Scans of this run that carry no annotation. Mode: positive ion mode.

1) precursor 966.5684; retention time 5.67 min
135.086   0.08,
177.118   0.09,
233.123   0.13,
268.994   0.08,
865.624   0.14,
866.619   0.10,
869.582   1.00,
870.581   0.49,
871.588   0.14,
891.623   0.14

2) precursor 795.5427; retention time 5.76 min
124.987   0.04,
164.059   0.05,
371.166   0.12,
447.223   0.04,
525.988   0.05,
566.950   0.04,
694.485   0.05,
716.526   0.05,
793.486   0.05,
795.549   1.00

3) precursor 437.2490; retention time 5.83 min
98.978   0.16,
133.082   0.15,
257.180   0.22,
265.157   0.11,
283.175   0.15,
377.233   0.20,
378.236   0.15,
379.199   0.12,
385.234   0.11,
437.247   1.00

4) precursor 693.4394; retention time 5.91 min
121.067   0.11,
133.082   0.15,
199.149   0.12,
213.182   0.14,
407.059   0.12,
457.252   0.15,
635.351   0.14,
690.445   0.24,
691.452   0.22,
693.446   1.00

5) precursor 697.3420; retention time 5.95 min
222.112   0.10,
397.233   0.18,
403.036   0.10,
575.294   0.10,
577.307   0.15,
605.423   0.11,
638.316   0.15,
639.343   0.10,
695.360   0.82,
697.345   1.00

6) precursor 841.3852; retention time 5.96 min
181.111   0.06,
257.257   0.07,
279.209   0.08,
301.269   0.07,
659.334   0.07,
719.496   0.10,
781.368   0.17,
782.368   0.14,
839.436   0.67,
841.394   1.00

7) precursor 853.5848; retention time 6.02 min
121.102   0.03,
334.883   0.05,
502.341   0.03,
551.376   0.04,
569.317   0.04,
726.379   0.04,
735.370   0.04,
749.761   0.04,
815.286   0.04,
853.592   1.00

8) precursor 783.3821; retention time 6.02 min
171.140   0.22,
209.112   0.11,
269.211   0.15,
407.197   0.12,
603.340   0.13,
661.366   0.16,
662.371   0.17,
721.401   0.15,
781.404   1.00,
783.375   0.73

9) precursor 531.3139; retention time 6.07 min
86.060   0.06,
89.061   0.11,
95.084   0.05,
102.067   0.05,
166.093   0.09,
221.107   0.04,
233.189   0.04,
235.789   0.05,
529.340   0.07,
531.318   1.00

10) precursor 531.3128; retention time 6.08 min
89.058   0.13,
121.062   0.12,
155.071   0.09,
200.174   0.09,
291.233   0.10,
471.837   0.10,
484.165   0.09,
529.349   0.12,
529.807   0.09,
531.315   1.00

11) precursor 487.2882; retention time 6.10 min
96.085   0.09,
176.991   0.13,
214.041   0.08,
221.136   0.09,
224.139   0.08,
259.256   0.10,
438.286   0.09,
478.761   0.09,
484.783   0.09,
487.287   1.00

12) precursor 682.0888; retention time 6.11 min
89.060   0.76,
133.085   1.00,
177.111   0.55,
221.136   0.48,
291.232   0.52,
451.227   0.36,
674.762   0.35,
680.103   0.65,
680.438   0.52,
682.089   0.77

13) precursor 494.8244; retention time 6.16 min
89.060   0.08,
133.085   0.12,
177.111   0.04,
183.176   0.04,
221.137   0.05,
227.199   1.00,
228.202   0.21

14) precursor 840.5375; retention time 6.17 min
89.060   0.01,
227.201   0.03,
228.203   0.03,
639.361   0.02,
836.590   0.03,
837.503   0.03,
837.587   0.02,
838.001   0.04,
838.507   0.02,
840.539   1.00

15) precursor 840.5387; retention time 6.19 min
227.200   0.04,
228.203   0.02,
639.357   0.02,
836.582   0.03,
837.500   0.03,
837.587   0.02,
837.993   0.01,
840.539   1.00

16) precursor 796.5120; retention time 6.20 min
227.199   0.03,
228.204   0.02,
595.332   0.03,
792.558   0.02,
793.476   0.02,
793.976   0.01,
796.513   1.00

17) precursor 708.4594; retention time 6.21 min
507.277   0.02,
705.423   0.02,
705.922   0.02,
708.459   1.00

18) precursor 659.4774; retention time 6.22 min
89.059   0.06,
133.085   0.06,
227.200   1.00,
228.203   0.16,
641.447   0.11,
642.451   0.04,
659.478   0.21

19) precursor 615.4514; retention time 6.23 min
89.059   0.05,
133.085   0.05,
227.200   1.00,
228.203   0.16,
597.422   0.19,
598.424   0.06,
615.452   0.21

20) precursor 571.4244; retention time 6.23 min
133.085   0.05,
227.200   1.00,
228.203   0.14,
553.395   0.16,
554.398   0.06,
571.424   0.11

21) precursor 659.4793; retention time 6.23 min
89.060   0.06,
133.085   0.05,
227.200   1.00,
228.204   0.15,
641.448   0.09,
659.478   0.18

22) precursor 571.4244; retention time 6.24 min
133.085   0.05,
227.200   1.00,
228.203   0.15,
553.394   0.22,
554.398   0.07,
571.424   0.14

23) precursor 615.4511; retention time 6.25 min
133.085   0.04,
227.200   1.00,
228.203   0.15,
597.421   0.13,
598.425   0.05,
615.451   0.14

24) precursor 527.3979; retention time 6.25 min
227.200   1.00,
228.203   0.17,
509.367   0.16,
510.374   0.05,
527.398   0.05

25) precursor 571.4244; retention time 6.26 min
89.059   0.04,
133.086   0.05,
227.200   1.00,
228.204   0.16,
553.396   0.15,
554.399   0.05,
571.425   0.09

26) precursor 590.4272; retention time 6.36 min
89.058   0.22,
131.068   0.07,
133.082   0.12,
177.109   0.15,
221.142   0.08,
247.205   0.22,
291.228   0.19,
573.406   0.43,
587.418   0.09,
590.430   1.00

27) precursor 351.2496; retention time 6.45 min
121.060   0.06,
151.100   0.06,
200.174   0.06,
209.196   0.06,
247.901   0.06,
291.202   0.12,
331.322   0.08,
335.211   0.05,
349.177   0.06,
351.248   1.00

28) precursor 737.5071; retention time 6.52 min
303.245   0.05,
380.224   0.06,
557.289   0.06,
615.444   0.05,
617.319   0.06,
656.509   0.05,
677.327   0.05,
735.401   0.24,
735.452   0.15,
737.500   1.00

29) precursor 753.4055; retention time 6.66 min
119.084   0.06,
513.324   0.10,
633.365   0.11,
693.381   0.17,
694.413   0.14,
749.466   0.40,
750.479   0.41,
751.422   0.40,
751.474   0.21,
753.407   1.00

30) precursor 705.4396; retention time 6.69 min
133.084   0.06,
166.089   0.07,
177.116   0.06,
184.070   0.09,
227.199   0.07,
455.259   0.05,
702.501   0.10,
702.562   0.05,
703.400   0.06,
705.442   1.00

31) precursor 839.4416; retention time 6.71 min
201.111   0.09,
479.330   0.15,
539.334   0.18,
599.359   0.15,
659.371   0.12,
719.395   0.17,
779.420   0.19,
837.407   0.10,
837.463   0.56,
839.446   1.00

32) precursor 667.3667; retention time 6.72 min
135.118   0.08,
427.280   0.13,
488.310   0.08,
547.322   0.29,
548.321   0.11,
607.348   0.34,
608.366   0.11,
664.466   0.20,
665.390   0.26,
667.367   1.00

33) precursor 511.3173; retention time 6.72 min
81.032   0.05,
89.059   0.10,
227.199   0.70,
228.198   0.05,
255.232   0.58,
256.235   0.07,
500.337   0.05,
500.831   0.06,
508.305   0.05,
511.318   1.00

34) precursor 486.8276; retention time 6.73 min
85.099   0.04,
89.059   0.11,
95.086   0.05,
133.085   0.05,
177.111   0.08,
211.203   0.06,
255.230   1.00,
256.240   0.12,
478.810   0.10,
485.270   0.32

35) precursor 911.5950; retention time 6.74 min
133.089   0.02,
225.165   0.01,
255.229   0.11,
256.234   0.07,
683.385   0.01,
907.639   0.04,
908.644   0.04,
909.451   0.05,
909.648   0.02,
911.595   1.00

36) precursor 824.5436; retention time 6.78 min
255.232   0.04,
256.232   0.02,
595.332   0.03,
820.603   0.02,
824.544   1.00

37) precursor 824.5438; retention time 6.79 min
255.232   0.02,
256.234   0.02,
595.326   0.03,
820.589   0.02,
824.543   1.00

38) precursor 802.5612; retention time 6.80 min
89.059   0.05,
133.085   0.08,
177.111   0.05,
255.231   1.00,
256.234   0.14,
802.563   0.09

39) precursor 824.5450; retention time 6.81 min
255.231   0.04,
256.229   0.02,
595.316   0.02,
820.582   0.02,
821.600   0.01,
824.544   1.00

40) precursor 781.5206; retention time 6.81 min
779.514   1.00,
781.520   0.11

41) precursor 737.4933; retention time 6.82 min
735.488   1.00,
737.495   0.11

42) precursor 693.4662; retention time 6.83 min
691.461   1.00,
693.466   0.10

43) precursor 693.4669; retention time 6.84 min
691.461   1.00,
693.467   0.10

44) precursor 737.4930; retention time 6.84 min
735.487   1.00,
737.494   0.11

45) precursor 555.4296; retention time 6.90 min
133.085   0.04,
255.231   1.00,
256.235   0.18,
537.399   0.23,
538.403   0.07,
555.429   0.09

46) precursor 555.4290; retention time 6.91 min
255.231   1.00,
256.235   0.17,
537.399   0.13,
538.403   0.05,
555.429   0.07

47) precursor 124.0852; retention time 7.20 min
83.060   0.09,
107.059   0.04,
124.085   1.00

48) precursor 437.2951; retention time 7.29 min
89.058   0.15,
98.984   0.69,
133.088   0.12,
207.213   0.07,
250.853   0.08,
333.166   0.07,
368.954   0.06,
435.313   0.50,
435.367   0.18,
437.289   1.00

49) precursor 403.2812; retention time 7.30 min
123.112   0.04,
245.081   0.05,
247.301   0.06,
250.115   0.04,
267.946   0.07,
321.269   0.05,
333.665   0.06,
383.334   0.05,
401.116   0.04,
403.280   1.00

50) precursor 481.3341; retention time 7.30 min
89.059   0.26,
131.068   0.05,
133.087   0.32,
177.110   0.15,
219.121   0.04,
221.139   0.09,
283.262   1.00,
284.270   0.15,
413.308   0.05

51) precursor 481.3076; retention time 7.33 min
89.060   0.06,
133.085   0.08,
177.110   0.03,
221.138   0.02,
239.235   0.02,
283.263   0.32,
284.267   0.07,
481.307   1.00

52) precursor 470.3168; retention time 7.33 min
81.068   0.08,
89.057   0.11,
166.093   0.09,
210.117   0.08,
221.227   0.07,
239.234   0.09,
283.263   1.00,
284.267   0.18,
403.284   0.08,
470.323   0.12

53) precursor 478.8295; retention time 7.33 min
89.058   0.12,
133.085   0.13,
210.115   0.04,
239.236   0.06,
283.263   1.00,
284.269   0.14

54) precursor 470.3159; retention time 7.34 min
95.082   0.05,
109.101   0.05,
119.087   0.05,
177.103   0.07,
239.242   0.07,
283.263   1.00,
284.267   0.18,
467.290   0.06,
467.535   0.07,
470.317   0.10

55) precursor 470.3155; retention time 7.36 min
88.068   0.07,
89.061   0.10,
133.084   0.07,
144.078   0.07,
283.263   1.00,
284.268   0.22,
297.176   0.07,
411.302   0.09,
468.535   0.09,
468.814   0.09

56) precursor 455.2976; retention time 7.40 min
107.076   0.08,
155.099   0.06,
221.226   0.06,
229.124   0.06,
283.269   0.08,
291.232   0.05,
405.713   0.05,
452.520   0.06,
453.314   0.12,
455.300   1.00

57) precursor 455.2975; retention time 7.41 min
87.050   0.04,
143.102   0.05,
291.193   0.06,
351.708   0.04,
357.158   0.04,
373.267   0.09,
427.104   0.04,
452.519   0.08,
453.393   0.05,
455.297   1.00

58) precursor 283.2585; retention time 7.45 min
100.077   0.96,
197.191   0.79,
198.154   0.79,
259.890   1.00,
265.246   0.82,
281.187   0.75

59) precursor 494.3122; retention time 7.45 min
79.057   0.08,
255.234   0.10,
281.025   0.06,
283.263   1.00,
284.265   0.41,
309.273   0.09,
310.286   0.05,
375.294   0.07,
491.858   0.08,
494.316   0.28

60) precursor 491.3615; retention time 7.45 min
283.263   1.00,
284.260   0.16,
309.279   0.06

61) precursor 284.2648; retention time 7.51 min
113.059   0.12,
133.094   0.13,
168.018   0.12,
210.103   0.12,
242.247   0.29,
242.280   0.13,
246.096   0.11,
264.233   0.11,
268.302   0.11,
284.265   1.00

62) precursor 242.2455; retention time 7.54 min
85.101   0.06,
97.101   0.05,
176.100   0.04,
197.086   0.05,
219.894   0.05,
224.237   0.07,
242.247   1.00

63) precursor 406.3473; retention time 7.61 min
83.049   0.07,
134.089   0.12,
157.096   0.12,
220.013   0.08,
221.178   0.11,
249.179   0.09,
255.225   0.09,
280.136   0.09,
283.262   1.00,
363.307   0.08

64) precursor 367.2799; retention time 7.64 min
128.111   0.86,
186.070   0.82,
225.150   0.86,
264.242   1.00,
324.015   0.57,
324.336   0.79,
345.310   0.96,
365.288   0.75

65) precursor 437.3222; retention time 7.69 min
83.008   0.03,
95.084   0.03,
98.984   0.30,
191.119   0.03,
203.177   0.03,
235.249   0.04,
387.821   0.03,
389.778   0.05,
435.322   0.05,
437.322   1.00

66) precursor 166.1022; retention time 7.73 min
96.055   0.17,
124.084   1.00,
125.069   0.25,
138.942   0.11,
140.069   0.16,
141.980   0.27

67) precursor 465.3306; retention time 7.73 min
85.100   0.33,
133.089   0.46,
221.003   0.42,
223.058   0.49,
227.199   1.00,
299.052   0.87,
345.273   0.45,
403.311   0.87,
405.297   0.90,
463.350   0.41

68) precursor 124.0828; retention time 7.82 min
107.053   0.04,
124.086   1.00

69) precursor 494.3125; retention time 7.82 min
171.137   1.00,
183.172   0.20,
200.177   0.19,
227.200   0.48,
251.157   0.24,
259.191   0.25,
317.236   0.26,
438.357   0.26,
491.342   0.20,
491.829   0.27

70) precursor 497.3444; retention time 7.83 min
89.059   0.16,
171.134   0.12,
276.157   0.10,
311.291   0.13,
494.316   0.52,
494.566   0.39,
494.821   0.45,
495.318   0.25,
495.565   0.44,
497.342   1.00

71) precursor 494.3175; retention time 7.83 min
112.105   0.12,
177.108   0.11,
227.196   0.18,
257.241   0.11,
291.169   0.10,
311.298   0.56,
312.291   0.17,
373.351   0.11,
478.394   0.12,
494.320   1.00

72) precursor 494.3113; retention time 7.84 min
81.069   0.07,
89.060   0.15,
133.084   0.55,
171.137   0.09,
177.111   0.19,
297.283   0.08,
309.198   0.11,
311.292   1.00,
312.296   0.26,
491.340   0.08

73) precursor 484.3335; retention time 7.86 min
95.082   0.10,
123.052   0.09,
123.116   0.11,
133.085   0.12,
144.075   0.12,
228.240   0.11,
267.276   0.15,
311.293   1.00,
312.299   0.47,
443.716   0.09

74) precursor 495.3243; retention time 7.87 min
89.060   0.10,
133.085   0.09,
155.098   0.02,
177.112   0.08,
267.266   0.05,
311.294   0.50,
312.296   0.15,
495.322   1.00

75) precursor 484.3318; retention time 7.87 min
85.102   0.13,
89.063   0.09,
97.100   0.07,
133.081   0.09,
232.129   0.08,
267.274   0.15,
311.294   1.00,
312.295   0.28,
313.302   0.12,
481.276   0.09

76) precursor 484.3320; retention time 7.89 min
89.061   0.06,
95.084   0.08,
97.103   0.05,
123.114   0.06,
267.266   0.10,
311.216   0.04,
311.293   1.00,
312.292   0.17,
351.201   0.05,
377.227   0.04

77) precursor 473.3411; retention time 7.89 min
89.058   0.33,
102.068   0.08,
121.102   0.07,
133.086   0.24,
137.133   0.06,
177.111   0.28,
199.125   0.11,
311.294   1.00,
312.297   0.22,
471.325   0.17

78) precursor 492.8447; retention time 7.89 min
89.058   0.08,
109.100   0.09,
133.081   0.13,
144.073   0.07,
177.112   0.24,
188.103   0.05,
311.226   0.07,
311.294   1.00,
312.295   0.18,
314.314   0.06

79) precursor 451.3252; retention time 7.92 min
89.059   0.12,
101.088   0.07,
131.069   0.07,
133.084   0.38,
174.072   0.08,
311.293   1.00,
312.299   0.22,
440.402   0.10,
449.201   0.07,
449.350   0.07

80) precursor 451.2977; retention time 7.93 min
89.059   0.20,
97.099   0.06,
124.082   0.07,
133.085   0.28,
177.110   0.20,
199.122   0.07,
311.294   0.91,
312.297   0.15,
448.788   0.14,
451.297   1.00

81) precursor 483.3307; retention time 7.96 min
115.113   0.07,
137.136   0.07,
233.169   0.07,
311.305   0.08,
439.152   0.07,
463.396   0.08,
480.541   0.12,
481.356   0.12,
481.560   0.20,
483.331   1.00

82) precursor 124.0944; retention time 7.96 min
80.063   1.00,
105.048   0.77

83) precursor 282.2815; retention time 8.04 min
84.080   0.08,
125.099   0.07,
125.126   0.05,
137.132   0.07,
152.143   0.08,
175.151   0.08,
226.216   0.11,
227.197   0.07,
280.299   0.06,
282.277   1.00

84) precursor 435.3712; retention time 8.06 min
98.983   1.00,
151.098   0.07,
182.157   0.06,
229.006   0.07,
235.205   0.07,
267.096   0.07,
267.177   0.15,
321.144   0.07,
387.171   0.09,
433.297   0.06

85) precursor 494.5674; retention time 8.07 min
98.986   0.18,
104.106   0.10,
118.968   0.06,
177.168   0.07,
267.179   0.12,
294.281   0.08,
316.204   0.07,
317.170   0.08,
451.367   0.07,
494.570   1.00

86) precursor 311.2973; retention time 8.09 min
79.054   0.04,
130.126   0.04,
144.140   0.03,
149.099   0.03,
214.128   0.03,
221.152   0.04,
252.274   0.04,
271.282   0.04,
274.098   0.03,
311.293   1.00

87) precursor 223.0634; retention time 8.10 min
153.981   0.23,
155.970   0.27,
177.947   0.22,
181.057   0.24,
190.971   0.23,
200.972   0.50,
205.201   0.42,
207.030   0.53,
210.008   0.40,
223.067   1.00

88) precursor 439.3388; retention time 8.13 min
84.089   0.01,
86.104   0.01,
98.982   0.02,
227.201   0.01,
268.189   0.01,
281.188   0.02,
365.222   0.01,
431.059   0.01,
437.325   0.04,
439.339   1.00

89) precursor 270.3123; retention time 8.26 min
85.100   0.13,
190.122   0.05,
209.150   0.06,
251.137   0.07,
268.234   0.07,
270.315   1.00

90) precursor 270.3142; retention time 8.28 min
85.102   0.19,
270.317   1.00

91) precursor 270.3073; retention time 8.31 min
110.102   0.40,
124.090   1.00,
171.079   0.65,
211.127   0.82

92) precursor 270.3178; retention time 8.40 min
85.103   1.00,
99.116   0.53,
171.079   0.56,
215.091   0.42,
224.994   0.40,
237.105   0.31,
253.165   0.47

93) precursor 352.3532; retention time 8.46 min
121.106   0.10,
148.009   0.11,
163.147   0.16,
199.064   0.08,
209.063   0.05,
334.139   0.08,
335.301   0.05,
337.313   0.10,
352.356   1.00

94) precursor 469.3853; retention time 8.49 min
170.187   0.04,
242.294   0.04,
304.833   0.04,
424.111   0.04,
466.291   0.04,
466.538   0.62,
467.218   0.04,
467.322   0.07,
467.537   0.38,
469.384   1.00

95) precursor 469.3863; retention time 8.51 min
217.179   0.02,
277.110   0.02,
285.255   0.02,
301.063   0.02,
349.363   0.02,
409.374   0.01,
466.535   0.26,
467.333   0.05,
467.540   0.12,
469.386   1.00

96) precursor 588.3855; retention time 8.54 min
87.046   0.13,
137.102   0.13,
227.200   0.92,
228.214   0.19,
279.192   0.15,
558.017   0.17,
586.047   0.43,
586.291   0.19,
586.400   0.13,
588.383   1.00

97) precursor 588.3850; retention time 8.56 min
91.078   0.07,
227.199   0.44,
228.202   0.19,
243.146   0.07,
320.146   0.05,
393.972   0.06,
558.011   0.06,
586.055   0.17,
586.399   0.05,
588.384   1.00

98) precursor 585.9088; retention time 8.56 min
109.099   0.54,
117.092   0.33,
138.140   0.28,
227.203   1.00,
228.198   0.31,
252.276   0.32,
513.093   0.30,
566.809   0.35,
582.881   0.33,
585.915   0.37

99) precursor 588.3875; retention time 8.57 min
87.042   0.07,
117.091   0.07,
175.133   0.06,
227.199   0.18,
228.209   0.09,
282.220   0.07,
558.016   0.06,
586.039   0.14,
586.404   0.07,
588.386   1.00

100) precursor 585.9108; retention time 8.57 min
87.043   0.60,
117.091   0.48,
135.096   0.40,
159.127   0.57,
227.200   1.00,
228.203   0.69,
288.995   0.45,
558.021   0.62,
583.370   0.44,
585.910   0.78

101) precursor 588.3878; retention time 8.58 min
115.111   0.10,
117.088   0.11,
173.155   0.16,
175.129   0.07,
227.198   0.14,
558.029   0.08,
585.911   0.13,
586.046   0.15,
586.413   0.09,
588.388   1.00

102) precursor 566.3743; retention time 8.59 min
199.166   0.14,
227.198   0.45,
282.283   0.39,
310.311   0.13,
311.321   0.08,
327.338   0.07,
524.305   0.09,
563.372   0.10,
564.341   0.09,
566.371   1.00

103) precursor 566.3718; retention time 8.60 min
123.113   0.03,
227.197   0.08,
265.249   0.06,
282.274   0.06,
283.260   0.06,
309.323   0.06,
310.308   0.13,
323.229   0.04,
563.329   0.04,
566.372   1.00

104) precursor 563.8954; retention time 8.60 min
111.116   0.18,
186.134   0.20,
227.198   1.00,
267.271   0.18,
282.280   0.91,
310.304   0.73,
560.381   0.26,
561.322   0.67,
561.412   0.18,
562.337   0.29

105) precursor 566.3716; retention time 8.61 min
117.084   0.04,
227.201   0.21,
279.184   0.04,
281.297   0.06,
282.279   0.19,
283.266   0.05,
310.309   0.18,
564.243   0.05,
564.392   0.07,
566.373   1.00

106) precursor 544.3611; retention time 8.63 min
89.060   0.07,
118.077   0.12,
186.125   0.22,
193.109   0.07,
227.202   0.20,
240.887   0.07,
247.836   0.13,
302.208   0.08,
541.371   0.11,
544.363   1.00

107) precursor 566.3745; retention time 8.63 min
281.294   0.15,
282.277   0.12,
299.297   0.09,
301.189   0.08,
309.323   0.11,
310.322   0.23,
354.245   0.09,
564.136   0.11,
564.396   0.09,
566.371   1.00

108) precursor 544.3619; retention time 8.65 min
81.034   0.07,
87.037   0.07,
109.074   0.16,
117.088   0.26,
244.043   0.07,
302.212   0.07,
339.233   0.09,
541.394   0.07,
542.330   0.07,
544.358   1.00

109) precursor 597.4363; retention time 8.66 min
87.043   0.08,
115.114   0.05,
117.091   0.04,
173.155   0.05,
188.102   0.04,
189.125   0.03,
285.824   0.03,
333.252   0.03,
573.394   0.05,
597.434   1.00

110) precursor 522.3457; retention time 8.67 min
121.099   0.19,
190.896   0.29,
283.173   0.20,
327.178   0.20,
381.065   0.21,
433.105   0.23,
478.391   0.21,
520.534   0.35,
520.572   0.34,
522.346   1.00

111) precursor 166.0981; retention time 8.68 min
124.086   0.98,
125.087   0.07,
137.102   0.06,
166.095   1.00

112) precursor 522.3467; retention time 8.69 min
89.061   0.15,
225.065   0.13,
227.199   0.21,
301.259   0.11,
307.967   0.12,
359.029   0.16,
359.293   0.10,
361.810   0.11,
520.576   0.22,
522.347   1.00

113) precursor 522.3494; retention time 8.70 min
88.076   0.51,
111.079   0.65,
241.103   0.51,
282.281   0.47,
282.822   0.45,
345.849   0.47,
451.839   0.49,
479.346   0.47,
520.578   0.71,
522.352   1.00

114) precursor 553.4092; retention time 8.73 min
99.082   0.18,
186.119   0.21,
227.203   0.15,
282.281   0.14,
371.247   0.12,
531.814   0.18,
545.370   0.13,
550.704   0.17,
551.509   0.17,
553.406   1.00

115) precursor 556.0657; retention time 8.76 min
81.032   0.32,
101.098   0.25,
117.092   0.66,
124.087   0.19,
175.131   0.60,
204.159   0.21,
215.145   0.18,
553.349   0.24,
553.416   1.00,
554.419   0.49

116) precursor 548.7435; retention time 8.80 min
87.044   0.13,
99.078   0.11,
101.099   0.14,
108.084   0.17,
117.090   1.00,
137.108   0.10,
175.131   0.25,
211.036   0.15,
297.277   0.12,
545.396   0.11

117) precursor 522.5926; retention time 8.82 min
190.901   0.12,
193.145   0.03,
209.153   0.04,
285.290   0.04,
291.085   0.03,
365.054   0.03,
501.327   0.03,
519.493   0.03,
520.580   0.06,
522.600   1.00

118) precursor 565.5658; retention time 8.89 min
146.114   0.21,
166.104   0.08,
281.302   0.19,
282.279   1.00,
283.279   0.17,
299.308   0.12,
309.327   0.20,
310.311   0.70,
311.313   0.31,
327.337   0.18

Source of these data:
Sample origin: Homo sapiens
Instrument: maXis
Study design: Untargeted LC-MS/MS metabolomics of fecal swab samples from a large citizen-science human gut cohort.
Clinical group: unhealthy (not otherwise specified)
Extract: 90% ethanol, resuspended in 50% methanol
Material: feces
Title: AmericanGut3K dataset
